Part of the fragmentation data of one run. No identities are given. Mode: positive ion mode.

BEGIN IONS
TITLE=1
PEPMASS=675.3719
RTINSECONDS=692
309.273 6
311.298 4
555.426 4
675.372 100
END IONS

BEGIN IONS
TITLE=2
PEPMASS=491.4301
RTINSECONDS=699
270.242 100
270.315 47
271.243 33
END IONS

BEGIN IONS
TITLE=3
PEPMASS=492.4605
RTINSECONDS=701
242.211 10
270.241 100
270.313 47
271.245 19
298.275 15
END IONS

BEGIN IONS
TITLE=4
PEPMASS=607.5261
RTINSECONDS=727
255.230 16
283.262 100
284.264 6
311.294 16
312.295 3
607.521 4
END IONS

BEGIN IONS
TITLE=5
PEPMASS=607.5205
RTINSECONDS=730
255.230 14
283.262 100
284.265 8
311.294 18
326.306 3
607.523 9
END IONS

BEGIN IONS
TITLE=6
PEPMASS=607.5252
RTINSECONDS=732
255.231 15
283.262 100
284.265 9
311.293 21
326.303 6
354.335 9
607.522 16
END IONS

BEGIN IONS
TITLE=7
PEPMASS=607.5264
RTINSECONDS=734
255.230 11
283.262 100
284.264 9
311.293 18
326.304 14
354.336 7
605.619 4
607.523 15
END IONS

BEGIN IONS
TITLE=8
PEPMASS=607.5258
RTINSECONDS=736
255.231 16
283.262 100
284.267 13
311.292 14
326.304 16
354.335 9
607.524 22
END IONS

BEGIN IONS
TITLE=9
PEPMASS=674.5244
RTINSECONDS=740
283.262 17
674.523 100
END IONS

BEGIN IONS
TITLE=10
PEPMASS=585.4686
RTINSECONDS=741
583.453 13
585.470 100
END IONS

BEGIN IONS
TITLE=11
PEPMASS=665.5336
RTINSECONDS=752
283.262 100
284.266 7
309.278 13
310.281 3
311.294 99
312.296 13
665.532 20
END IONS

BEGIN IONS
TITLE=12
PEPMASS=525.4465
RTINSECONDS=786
270.240 10
522.593 10
523.430 39
523.600 11
525.446 100
END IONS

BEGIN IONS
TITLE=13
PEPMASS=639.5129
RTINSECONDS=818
283.262 38
284.265 14
311.292 35
312.294 11
639.513 100
END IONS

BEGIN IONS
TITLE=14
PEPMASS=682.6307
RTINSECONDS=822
283.261 18
311.290 23
495.265 100
496.270 37
497.270 13
551.325 53
552.331 28
607.389 42
608.389 33
609.391 13
663.448 33
664.454 16
680.547 16
682.638 14
END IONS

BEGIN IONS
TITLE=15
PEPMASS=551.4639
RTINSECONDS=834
550.628 6
551.463 100
551.625 4
END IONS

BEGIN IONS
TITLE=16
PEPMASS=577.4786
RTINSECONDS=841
298.275 3
577.478 100
END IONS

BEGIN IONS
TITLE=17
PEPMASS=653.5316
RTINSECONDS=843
283.265 11
297.277 17
298.281 5
311.293 22
312.295 9
651.470 17
651.556 19
653.531 100
END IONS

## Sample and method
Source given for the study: Homo sapiens
Acquired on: maXis
Run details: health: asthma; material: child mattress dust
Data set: Mattress Dust
Keywords: asthma
Repository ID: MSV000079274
